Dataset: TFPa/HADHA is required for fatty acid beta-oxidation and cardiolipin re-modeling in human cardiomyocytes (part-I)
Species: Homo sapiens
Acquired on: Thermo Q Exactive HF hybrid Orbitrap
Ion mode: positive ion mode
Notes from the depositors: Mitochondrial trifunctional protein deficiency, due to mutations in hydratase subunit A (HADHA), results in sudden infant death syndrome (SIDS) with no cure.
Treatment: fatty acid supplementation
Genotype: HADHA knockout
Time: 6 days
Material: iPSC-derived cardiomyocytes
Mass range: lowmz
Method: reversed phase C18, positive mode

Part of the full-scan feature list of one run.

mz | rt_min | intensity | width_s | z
808.7897 | 11.62 | 4.7e5 | 7 | -
205.0801 | 11.63 | 2.1e5 | 4 | -
566.5588 | 11.64 | 2.2e6 | 5 | 1
934.9158 | 11.64 | 1.4e6 | 5 | 1
908.9011 | 11.64 | 1.2e6 | 5 | 1
537.5243 | 11.64 | 9.6e5 | 4 | -
821.7962 | 11.64 | 9.1e5 | 5 | -
188.0546 | 11.64 | 6.7e5 | 40 | -
304.2120 | 11.64 | 5.0e5 | 4 | -
577.5195 | 11.64 | 4.3e5 | 3 | -
145.1012 | 11.64 | 4.3e5 | 4 | -
941.8724 | 11.64 | 3.9e5 | 4 | -
848.8146 | 11.64 | 3.5e5 | 5 | -
746.6299 | 11.64 | 4.7e5 | 3 | -
193.1952 | 11.64 | 3.6e5 | 5 | -
948.9312 | 11.65 | 3.9e5 | 4 | 1
916.8682 | 11.66 | 9.7e5 | 4 | -
822.7980 | 11.66 | 4.8e5 | 5 | -
752.7262 | 11.66 | 2.6e5 | 3 | -
893.8658 | 11.66 | 2.6e5 | 2 | -
869.7933 | 11.66 | 2.1e6 | 5 | 1
843.7769 | 11.66 | 1.3e6 | 5 | 1
895.8079 | 11.66 | 4.7e5 | 4 | 1
940.8694 | 11.66 | 4.3e5 | 3 | -
1037.9285 | 11.67 | 2.6e5 | 7 | -
216.0948 | 11.70 | 7.0e5 | 5 | -
214.1053 | 11.70 | 4.2e5 | 8 | -
149.0303 | 11.70 | 3.2e5 | 2 | -
214.0707 | 11.70 | 2.6e5 | 4 | -
303.1470 | 11.70 | 2.3e5 | 10 | -
218.9198 | 11.70 | 2.2e5 | 3 | -
216.9228 | 11.70 | 5.2e5 | 15 | -
214.9557 | 11.70 | 1.9e5 | 2 | -
130.1532 | 11.71 | 2.3e5 | 5 | -
324.2168 | 11.72 | 9.3e5 | 33 | -
226.9513 | 11.72 | 4.1e5 | 15 | -
192.0736 | 11.72 | 2.6e5 | 5 | -
942.8848 | 11.72 | 5.5e5 | 6 | 1
921.8249 | 11.72 | 4.6e5 | 4 | 1
383.3674 | 11.72 | 2.7e5 | 4 | 1
